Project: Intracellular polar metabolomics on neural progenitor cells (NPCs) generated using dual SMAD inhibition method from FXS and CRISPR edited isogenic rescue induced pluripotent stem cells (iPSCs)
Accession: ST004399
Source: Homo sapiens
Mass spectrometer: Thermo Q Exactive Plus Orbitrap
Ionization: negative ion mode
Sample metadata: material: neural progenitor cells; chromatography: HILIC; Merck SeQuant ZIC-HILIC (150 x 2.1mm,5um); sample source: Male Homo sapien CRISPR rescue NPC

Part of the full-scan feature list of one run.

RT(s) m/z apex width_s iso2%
490 252.100 6.3e4 13 -
490 320.027 1.6e5 11 -
491 97.028 5.5e5 64 -
491 126.055 1.5e5 58 -
491 111.055 1.1e5 7 -
491 356.150 9.8e4 16 -
493 105.045 6.2e5 28 -
493 175.061 6.0e5 9 -
493 133.051 5.7e5 8 -
493 93.008 5.0e5 10 -
493 218.066 4.4e5 13 -
493 160.051 4.3e5 7 -
493 172.062 4.0e5 7 -
493 189.077 3.9e5 7 -
493 146.071 3.6e5 9 -
493 108.011 3.6e5 16 -
493 184.061 3.0e5 34 -
493 213.089 2.9e5 7 -
493 214.073 2.7e5 6 -
493 175.014 2.7e5 10 -
493 185.082 2.4e5 11 -
493 225.089 2.4e5 6 -
493 135.030 2.3e5 10 -
493 161.082 2.3e5 14 -
493 183.067 2.2e5 6 -
493 228.089 2.0e5 3 -
493 191.056 2.0e5 7 -
493 164.046 2.0e5 27 -
493 196.061 1.9e5 11 -
493 211.072 1.9e5 7 -
493 84.044 1.8e5 14 -
493 243.100 1.8e5 4 -
493 459.170 1.8e5 13 -
493 156.056 1.7e5 11 -
493 150.030 1.7e5 7 -
493 292.059 1.6e5 13 -
493 204.088 1.6e5 6 -
493 126.002 1.6e5 14 -
493 152.046 1.5e5 7 -
493 201.019 1.5e5 9 -
493 227.104 1.4e5 4 -
493 134.071 1.4e5 7 -
493 241.084 1.4e5 11 -
493 203.056 1.4e5 46 -
493 212.093 1.4e5 7 -
493 475.147 1.3e5 13 -
493 205.159 1.3e5 51 -
493 230.104 1.2e5 7 -
493 169.050 1.2e5 27 -
493 224.093 1.1e5 4 -
493 240.089 1.1e5 4 -
493 253.084 1.1e5 25 -
493 240.100 1.1e5 4 -
493 244.083 9.7e4 6 -
493 229.084 9.3e4 21 -
493 241.012 8.1e4 16 -
493 221.067 8.1e4 4 -
493 266.116 8.0e4 7 -
493 77.038 7.7e4 7 -
493 189.040 7.7e4 6 -
493 643.199 7.7e4 13 -
493 270.111 7.4e4 4 -
493 234.099 7.4e4 6 -
493 220.083 7.4e4 7 -
493 259.095 7.3e4 4 -
493 93.044 7.2e4 6 -
493 363.074 7.1e4 10 -
493 215.056 7.1e4 6 -
493 282.111 6.9e4 4 -
493 238.084 6.8e4 4 -
493 268.095 6.6e4 4 -
493 313.100 6.5e4 18 -
493 285.110 6.5e4 4 -
493 297.972 6.5e4 7 -
493 281.116 6.5e4 4 -
493 329.087 9.1e4 13 -
493 627.221 6.3e4 13 17
494 167.043 5.9e5 21 -
494 101.071 3.7e5 14 -
494 110.035 2.8e5 8 -
494 108.019 2.6e5 8 -
494 116.024 2.3e5 10 -
494 97.039 2.0e5 7 -
494 123.019 1.7e5 6 -
494 138.066 1.6e5 7 -
494 166.050 1.3e5 70 -
494 108.055 1.3e5 7 -
494 830.152 1.1e5 8 -
494 123.034 1.1e5 7 -
494 97.181 9.5e4 10 -
494 290.088 8.4e4 8 -
494 257.078 2.2e5 12 -
494 330.980 1.7e5 12 -
494 341.051 1.3e5 10 -
494 359.043 6.2e4 8 -
495 146.058 5.7e5 16 -
495 125.034 5.3e5 18 -
495 165.011 3.1e5 10 -
495 337.089 2.0e5 13 -
495 151.050 1.9e5 61 -
495 205.061 1.3e5 14 -
495 79.956 1.2e5 14 -
495 134.041 1.2e5 23 -
495 96.044 1.1e5 23 -
495 153.055 1.1e5 21 -
495 139.039 1.0e5 17 -
495 91.039 9.4e4 20 -
495 137.071 9.2e4 27 -
495 133.045 7.7e4 9 -
496 223.072 1.3e5 20 -
497 319.078 5.8e5 12 -
497 145.067 2.7e5 6 -
497 165.026 2.3e5 6 -
497 189.003 2.2e5 13 -
497 351.057 1.3e5 9 -
497 456.984 1.3e5 16 -
497 242.991 1.1e5 7 -
497 122.043 9.6e4 13 -
497 124.987 8.8e4 14 -
497 300.040 7.6e4 10 -
497 168.014 7.5e4 9 -
497 365.036 7.1e4 7 -
497 240.051 6.5e4 21 -
498 253.002 4.5e5 11 -
498 123.901 2.3e5 34 -
498 234.991 2.0e5 14 -
498 127.002 1.2e5 18 -
498 137.060 6.4e4 9 -
500 114.018 3.3e5 10 -
500 114.026 1.2e5 16 -
500 175.098 8.9e4 6 -
500 343.076 8.6e4 13 -
500 190.035 7.5e4 11 -
500 111.044 6.9e4 6 -
500 254.015 6.6e4 6 -
500 227.999 7.1e4 11 -
501 71.012 6.2e5 21 -
501 113.034 6.0e5 14 -
501 135.029 2.4e5 23 -
501 404.105 1.7e5 10 -
501 517.141 1.7e5 11 5
502 163.049 1.9e5 17 -
502 97.039 1.7e5 10 -
502 140.071 1.4e5 26 -
502 450.129 1.3e5 13 -
502 185.082 1.2e5 9 -
502 132.867 1.1e5 14 -
502 176.056 1.1e5 11 -
502 169.050 1.0e5 14 -
502 148.014 1.0e5 11 -
502 170.081 9.3e4 17 -
502 139.003 7.7e4 6 -
502 155.045 7.5e4 7 -
502 102.018 6.9e4 17 -
502 157.061 6.9e4 6 -
503 305.012 1.8e5 10 -
504 99.044 4.5e5 14 -
504 175.061 3.5e5 16 -
504 172.062 2.8e5 14 -
504 202.072 2.3e5 19 -
504 94.992 2.2e5 16 -
504 299.097 2.1e5 10 -
504 160.051 1.9e5 19 -
504 196.054 1.7e5 19 -
504 94.983 1.6e5 16 -
504 224.056 1.5e5 11 -
504 412.032 1.2e5 11 -
504 533.136 1.1e5 11 -
504 509.161 7.2e4 9 -
504 220.028 6.9e4 6 -
504 470.152 1.1e5 12 -
505 92.024 5.7e5 16 -
505 171.067 5.2e5 13 -
505 90.008 4.4e5 21 -
505 130.040 3.8e5 13 -
505 144.066 3.6e5 16 -
505 124.050 3.0e5 16 -
505 189.077 2.9e5 13 -
505 162.066 2.3e5 16 -
505 144.056 1.9e5 11 -
505 135.055 1.9e5 13 -
505 95.012 1.3e5 9 -
505 119.060 1.0e5 6 -
505 164.082 1.0e5 11 -
505 158.071 9.9e4 7 -
505 471.105 9.8e4 10 -
505 157.031 9.4e4 23 -
505 134.053 9.3e4 7 -
505 154.959 8.6e4 27 -
505 147.055 7.2e4 7 -
505 238.072 6.7e4 21 -
506 534.204 6.5e4 10 -
507 170.045 4.1e5 16 -
507 155.946 3.6e5 11 -
507 231.062 1.8e5 13 -
507 190.073 1.6e5 16 -
507 210.078 1.3e5 14 -
507 200.093 1.2e5 11 -
507 150.041 1.1e5 28 -
507 363.091 1.1e5 9 -
